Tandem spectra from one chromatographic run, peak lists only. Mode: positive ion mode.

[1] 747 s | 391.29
strong (>30%): 149.0234 356.0701 357.0676 287.0070 286.0096 285.0095 245.9820 358.0678
medium (5-30%): 263.9924 299.0618 223.0632 288.0048 261.0429 225.0428 218.9952 389.2484 150.0266 359.0691 300.0616 167.0341 260.0330 269.9778 355.0699 216.0437 133.0858 278.0445 245.0684 167.0556

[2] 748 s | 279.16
strong (>30%): 179.0000 160.9895
medium (5-30%): 149.0233 118.9428 136.9532 180.0024 177.0050
weak (<5%): 197.0107 161.9919 90.9482 158.9943 150.0266 226.8934 191.0222 116.9636

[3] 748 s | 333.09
strong (>30%): 98.9847 245.0694
medium (5-30%): 263.0803 331.2095 176.9893 174.9917 203.0223
weak (<5%): 220.9955 100.9888 246.0731 263.0431 315.1109 227.0584 221.0322 205.0007 215.1275 230.9730 119.0494 102.1282

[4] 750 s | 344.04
strong (>30%): 98.9846 240.2320 174.9921
medium (5-30%): 133.0860 241.2353 176.9891 250.9999 114.0916
weak (<5%): 252.9966 177.1121 119.0494 226.2163 327.2002 129.0547

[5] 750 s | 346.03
strong (>30%): 98.9847 174.9922
medium (5-30%): 176.9892 245.9819 133.0860 263.9926 252.9969 251.0001
weak (<5%): 114.0917 305.8516 241.2354 119.0494 240.2321 245.0689 177.1121 306.8592 288.8491 211.0276

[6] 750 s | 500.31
strong (>30%): 498.2382 175.0755 253.1406 427.0582 177.1127 173.0596 167.0708
medium (5-30%): 157.0860 217.0859 437.2345 239.1270 393.2084 428.0619 381.8006 345.2059 349.1818 243.1016 336.8029 429.0573 481.2630 219.1019 363.7920 139.0756 189.0912 179.1066 497.2336 305.1539 197.0959

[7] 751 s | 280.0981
strong (>30%): 179.0001 118.9428 160.9895 136.9532
medium (5-30%): 149.0233 180.0024 90.9482
weak (<5%): 57.0707 177.0049 72.9378 226.8933 161.9918 197.0106 150.0266 148.9901 131.9870 130.9791 158.9943 116.9637 84.9602 116.9475 89.9404 208.8830

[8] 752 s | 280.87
strong (>30%): 179.0001 149.0233 160.9895
medium (5-30%): 226.8934 208.8829 118.9428 136.9532 150.0267 180.0025
weak (<5%): 90.9482 197.0106 89.0602 161.9921 280.8677 224.8980 116.9637 148.9912

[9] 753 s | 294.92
strong (>30%): 253.8804 254.8877 226.8934
medium (5-30%): 240.9091 236.8778 193.0157 208.8830 181.0495 281.0503 222.8986 283.0301 175.0051 161.0961 251.8850 148.9896 235.8690 149.0232 105.0339 119.0494 224.8981 90.9482 130.9791
weak (<5%): 95.0861 101.0602 150.9689 97.1016 225.0426 252.8946

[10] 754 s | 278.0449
strong (>30%): 149.0233
medium (5-30%): 179.0001 57.0707 160.9895 118.9429 150.0266 136.9532
weak (<5%): 226.8935 235.1691 208.8830 224.8982 176.9846

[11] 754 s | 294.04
strong (>30%): 253.8802 148.9896 181.0495 219.0318 192.0079 90.9482 238.0596 193.0159 226.8935 254.8878 151.9766 165.9922 175.0051 205.0163 163.9765
medium (5-30%): 236.8778 240.9092 161.9972 130.9790 208.8831 149.0231 206.0231 105.0339 161.0961 175.9764 164.9849 189.9921 146.9739

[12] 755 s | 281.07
strong (>30%): 149.0233
medium (5-30%): 179.0001 57.0707 205.0159 161.9974 150.0266 164.9846 136.9532 118.9428 148.9901 160.9895 90.9482 226.8935 146.9740 119.0494 165.9925 163.9764
weak (<5%): 151.9767 83.0861 208.8830 72.9378 133.0173 206.0222 89.0603 125.9612 191.0008 151.0280 131.9869

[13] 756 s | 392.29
strong (>30%): 149.0233
medium (5-30%): 357.0674 287.0069 150.0266 358.0680 167.0339 301.0591 300.0620 288.0069 223.0636 224.0641 286.0098 285.0089
weak (<5%): 359.0655 225.0420 225.0614 226.0430 227.0402 167.0550 299.0615 270.9751 289.0057

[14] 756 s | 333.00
strong (>30%): 98.9847
medium (5-30%): 176.9892 218.9951 246.9899
weak (<5%): 174.9921 261.0422 100.9889 203.0001 245.0692 237.0056

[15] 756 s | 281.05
strong (>30%): 149.0233 179.0000
medium (5-30%): 160.9895 150.0266 226.8934 136.9532 205.0159 119.0494
weak (<5%): 118.9428 208.8830 161.9975 90.9482 148.9900 164.9846 180.0024 89.0602

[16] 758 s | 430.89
strong (>30%): 208.9532 285.0095 355.0695 210.9501 359.0280 352.8214 133.0860 413.0768 344.9754
medium (5-30%): 360.0281 286.0099 167.0556 119.0858 356.0705 361.0260 303.0196 135.0805 357.0678 177.1125 119.0494 167.0703 268.9775 336.8632 287.0081 358.8311 228.9567 255.1378 338.8608

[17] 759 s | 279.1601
strong (>30%): 149.0233
medium (5-30%): 179.0000 57.0707 150.0266 160.9895 136.9532 118.9428
weak (<5%): 226.8933 90.9482 164.9846 208.8830 235.1690 205.0159

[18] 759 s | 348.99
strong (>30%): 98.9847 245.9820 176.9892
medium (5-30%): 263.9926 271.0031 174.9921 233.0474 252.9946 149.0231 264.9093 113.0601 253.8807 208.8836 161.9972 328.8452 228.9559 306.8585 305.8510 148.9898 165.9924 119.0495 254.9259 288.8488 205.0164 300.8479 275.0937 247.9074 246.9868

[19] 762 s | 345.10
strong (>30%): 98.9846 174.9922
medium (5-30%): 176.9890 250.9999 240.2320 252.9962 271.0026
weak (<5%): 261.0054 217.0159 305.8504 114.0917 288.8488 261.0417 243.9427

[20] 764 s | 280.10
strong (>30%): 149.0233
medium (5-30%): 179.0001 150.0266 205.0159 160.9895 161.9975
weak (<5%): 164.9846 163.9764 136.9532 90.9483 226.8934 148.9901 118.9428 206.0226 220.0024 189.9919 146.9739 167.0340 191.0004

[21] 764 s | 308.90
strong (>30%): 98.9847 207.0318 233.0474 189.0210 148.9897 239.0948 90.9483 165.9924 164.9848 253.8808 308.9001 163.9765 119.0495 204.0444 146.9739 190.0285 191.0001 151.9767
medium (5-30%): 247.0633 205.0164 254.9251 206.0234 226.8938 205.9871 189.9918 254.8881 208.8835 125.9612

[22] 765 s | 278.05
strong (>30%): 149.0233
medium (5-30%): 161.9973 179.0002 163.9765 164.9845 205.0159 204.0071 150.0266 189.9920 220.0027 222.0182 146.9740 181.9871 160.9896
weak (<5%): 90.9482 206.0235 208.0027 191.0001 165.9924 192.0081 185.9973 135.9454 159.9817 151.9766 148.9899 175.9766 176.9846 173.9973

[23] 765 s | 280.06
strong (>30%): 149.0233
medium (5-30%): 205.0158 161.9973 179.0001 150.0266 163.9765 164.9846 206.0227 160.9895 146.9739 220.0026 204.0067 90.9482
weak (<5%): 148.9899 165.9925 189.9918 191.0002 222.0181 181.9871 118.9428 151.9766 175.9767 192.0079 116.9637 208.0028 89.9404 119.0494 136.9532

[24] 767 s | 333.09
strong (>30%): 98.9847
medium (5-30%): 245.0694 263.0801 176.9894 174.9918
weak (<5%): 100.9889 230.9722 263.0424 306.8596 331.2108 220.9953 288.8489 203.0223 229.9270 188.9252

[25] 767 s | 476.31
strong (>30%): 133.0860 171.1016
medium (5-30%): 177.1123 299.0616 239.0934 225.0427 253.1410 167.0696 231.1587 167.0545 189.1109 175.0754 173.0598 185.0952 255.1380 147.0652 134.0892 355.0684 315.1612 197.1159 239.1249 221.0833 240.0956 149.0443
weak (<5%): 165.0721 241.0869 300.0629 283.1753

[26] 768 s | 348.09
strong (>30%): 98.9847 245.9820
medium (5-30%): 263.9925 174.9922 176.9892 305.8520 306.8592 288.8491 252.9970 272.9821 249.0784
weak (<5%): 201.9930 246.9858 235.9975 291.1251 217.9853 307.8514 119.0495 245.0680 171.9816 151.9767 113.0602 288.0293 237.9932 264.9959 183.9819 139.0154 300.8490

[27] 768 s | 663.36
strong (>30%): 225.1120 239.1276
medium (5-30%): 187.1119 189.0907 525.2874 259.1334 469.7262 437.2376 481.2615 241.1425 197.1168 226.1154 207.1009 661.2940 215.1060 243.1011 583.6703 393.2056 369.1894 233.1168 253.1070 217.0857 569.3160 195.1015 185.0961 541.2598 227.1274 195.0800

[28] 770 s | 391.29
strong (>30%): 149.0233 357.0676 356.0701 286.0098 287.0070 245.9819
medium (5-30%): 285.0093 263.9926 358.0678 223.0633 299.0611 225.0424 260.0336 167.0341 218.9948 150.0267 261.0413 300.0615 167.0551 278.0447 306.8593 301.0591 289.0363 288.0031 246.9873 355.0690 216.0440 288.8490

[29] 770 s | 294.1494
strong (>30%): 193.0158 175.0052 150.9688 148.9896 130.9792 132.9584 90.9482
medium (5-30%): 253.8797 119.0494 151.9770 55.9352 132.9948 72.9378 146.0025 151.0050 167.0001 108.9586 177.9921 226.8935 57.0707 125.9612 116.9638 161.0960 136.9532 179.9719 149.9612 105.0339 149.0232

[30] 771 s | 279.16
strong (>30%): 179.0000 160.9894
medium (5-30%): 149.0233 118.9428 136.9532 180.0023
weak (<5%): 177.0049 161.9919 197.0106 158.9942 90.9482

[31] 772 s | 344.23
strong (>30%): 98.9846 174.9922
medium (5-30%): 240.2320 176.9890 251.0000 133.0860 252.9969
weak (<5%): 241.2355 114.0916

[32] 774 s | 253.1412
strong (>30%): 148.9896 150.9688 130.9792 193.0158 132.9584 175.0051 90.9482 153.0007 72.9378
medium (5-30%): 132.9947 55.9352 151.0049 98.9846 146.0025 253.1407 116.9637 108.9586 131.9879 71.9300 89.9404 167.0001 73.9455 149.9611 118.9429 128.9636 194.9409 134.9902 107.9507

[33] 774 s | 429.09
strong (>30%): 347.8991 285.0096 413.0766 306.8596 355.0700 359.0284 329.1773 208.9534 217.0862 133.0861 167.0703 385.8208 288.8492 338.8029 324.3260 352.8217
medium (5-30%): 189.0911 167.0555 367.8097 360.0283 344.9749 327.1593 173.0599 326.3409 347.8612 301.1435 175.0756 315.9634

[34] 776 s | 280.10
strong (>30%): 179.0000 160.9894
medium (5-30%): 118.9427 149.0232 136.9531 180.0022
weak (<5%): 177.0050 161.9919 226.8933 208.8828 197.0105 90.9482 116.9637 158.9941

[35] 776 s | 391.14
strong (>30%): 149.0233 356.0702 357.0672 286.0095
medium (5-30%): 245.9818 287.0067 223.0634 225.0424 285.0092 263.9922 299.0612 260.0334 358.0679 167.0553 261.0417 218.9946 167.0339 300.0617 150.0266 278.0442 306.8589 288.8488 301.0593 246.9877 216.0442 224.0641 347.8987 289.0364

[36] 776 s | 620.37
strong (>30%): 239.1276 241.1434 189.0910 177.1122
medium (5-30%): 197.1171 225.1117 187.1117 233.1169 585.3292 173.0598 179.1067 240.1313 195.1016 521.2750 283.1523 259.1324 177.0908 285.1681 367.2130 227.1267 175.0757 285.1119 215.1068 369.1941 193.1218 181.0858 190.0948 586.3309

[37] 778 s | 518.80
strong (>30%): 299.0614
medium (5-30%): 344.9762 300.0621 167.0556 189.0910 167.0703 149.0449 359.0282 301.0590 177.1122 239.0948 281.0504 345.9766 225.0424 197.1170 415.0358 241.1431
weak (<5%): 239.1274 173.0597 175.0754 223.0630 283.0282 217.0858 346.9741 360.0294 145.0648 190.0949 179.1063

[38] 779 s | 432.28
strong (>30%): 133.0860
medium (5-30%): 177.1122 135.0805 285.0093 306.8593 167.0702 347.8977 413.0760 315.1615 288.8492 355.0698 329.1778 333.1723 134.0893 173.0596 120.0890 208.9533 210.9502 291.1250 286.0093
weak (<5%): 129.0548 131.0703 415.2549 387.7760 197.1164 326.3410 175.0756 287.0076

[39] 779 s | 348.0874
strong (>30%): 98.9847
medium (5-30%): 245.9819 263.9924 174.9919 305.8517 176.9893 201.9924
weak (<5%): 306.8592 171.9817 151.9766 90.9483 249.0784 288.8488 72.9378 119.0494 55.9352 57.0707 116.9949 179.0002 183.9819 113.0600 217.9880 278.8647 235.9969 300.8496

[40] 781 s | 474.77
strong (>30%): 133.0861 167.0700 177.1123
medium (5-30%): 239.0946 225.0430 217.0861 299.0615 315.1619 173.0597 197.1171 175.0753 167.0555 189.0910 329.1768 241.1433 253.1420 388.7757
weak (<5%): 239.1270 179.1067 131.0705 134.0894 387.7768 390.7748 239.1481 283.1756 168.0736 139.0754 333.1729

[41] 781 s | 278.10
strong (>30%): 179.0000 160.9895
medium (5-30%): 149.0233 118.9428 136.9532 177.0049
weak (<5%): 197.0106 158.9941 191.0000

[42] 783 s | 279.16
strong (>30%): 179.0000 160.9894
medium (5-30%): 149.0233 118.9428 136.9532 180.0026
weak (<5%): 177.0049 226.8933 161.9919 197.0105 208.8828 158.9942 90.9482 116.9636 89.9404 176.9847 131.9870 150.0266 191.0002

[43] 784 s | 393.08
strong (>30%): 149.0234
medium (5-30%): 113.0601 358.0683 335.1302 150.0267 291.1255 288.0069 167.0340 287.0074 359.0653 263.0420 246.9855 245.9822 209.8916
weak (<5%): 258.0912 264.9956 133.0862 263.9926 289.0051 261.0388 276.0807 281.0530 308.8604 308.8082 286.0095 357.0682 301.0591 218.9956

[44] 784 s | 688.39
strong (>30%): 113.0601 133.0860 173.0598 211.1481 255.1379
medium (5-30%): 105.0339 301.1434 345.1693 327.1593 169.1010 177.1124 237.1280 283.1695 361.0256 167.0703 686.3384 256.1413 359.0280 114.0633 212.1515 174.0634 221.1331 209.1333 273.1488 302.1469 283.1323 227.1437
weak (<5%): 360.0287

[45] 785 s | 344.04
strong (>30%): 98.9846 174.9921
medium (5-30%): 133.0860 176.9890 250.9998 114.0916 252.9966
weak (<5%): 240.2319 177.1120

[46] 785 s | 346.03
strong (>30%): 98.9846 174.9922
medium (5-30%): 245.9819 176.9891 263.9924 133.0860 305.8517 250.9999 252.9969
weak (<5%): 288.8488 306.8593 114.0917 201.9921 177.1120

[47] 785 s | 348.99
strong (>30%): 98.9847 245.9819 263.9924 176.9892
medium (5-30%): 305.8523 174.9920 263.0421 249.0784 306.8594 291.1252 288.8490 113.0601 281.0527 307.8512 272.9819 220.9949 246.9859 201.9924 245.0313 235.9971 250.8936 308.8996 348.9899 264.9959 268.9037 171.9815 139.0154 217.9847

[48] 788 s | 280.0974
strong (>30%): 179.0000 118.9428 160.9894 136.9532
medium (5-30%): 149.0233 180.0026 90.9482
weak (<5%): 57.0707 177.0050 197.0105 72.9378 150.0267 161.9917 116.9636 116.9475 89.9404 131.9871 148.9901 130.9791 176.9847 158.9940 74.9533

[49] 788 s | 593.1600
strong (>30%): 225.1120 285.0095 355.0697 299.0615
medium (5-30%): 181.0860 239.0948 356.0701 227.1280 591.2765 286.0098 179.1066 241.1434 226.1155 167.0704 173.0597 197.1172 177.1125 183.1017 418.9949 357.0680 300.0619 303.0197 287.0073 344.9762 268.9778 167.0556 239.1274 207.1014

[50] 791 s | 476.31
strong (>30%): 133.0860 253.1410
medium (5-30%): 171.1015 177.1122 167.0703 299.0615 239.0941 225.0428 231.1587 254.1435 189.1120 167.0555 175.0751 134.0893 173.0597 197.1169 355.0699 147.0652
weak (<5%): 245.0779 149.0447 239.1270 315.1612 179.1066 221.1379 169.1014 211.0944 241.1431 295.1016

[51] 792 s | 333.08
strong (>30%): 98.9846
medium (5-30%): 245.0694 263.0800 176.9892 331.2093 174.9916
weak (<5%): 263.0423 203.0221 220.9955 100.9889 306.8596 205.0004 246.0728 230.9724 315.1110 239.0056 288.8488 202.9841 252.8932 158.9949 227.0583 265.0378

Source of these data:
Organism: Theonella swinhoei
Acquired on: Q Exactive
Preparation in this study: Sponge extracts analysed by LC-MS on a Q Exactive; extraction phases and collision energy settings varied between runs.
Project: Theonella swinhoei (white chemotype)
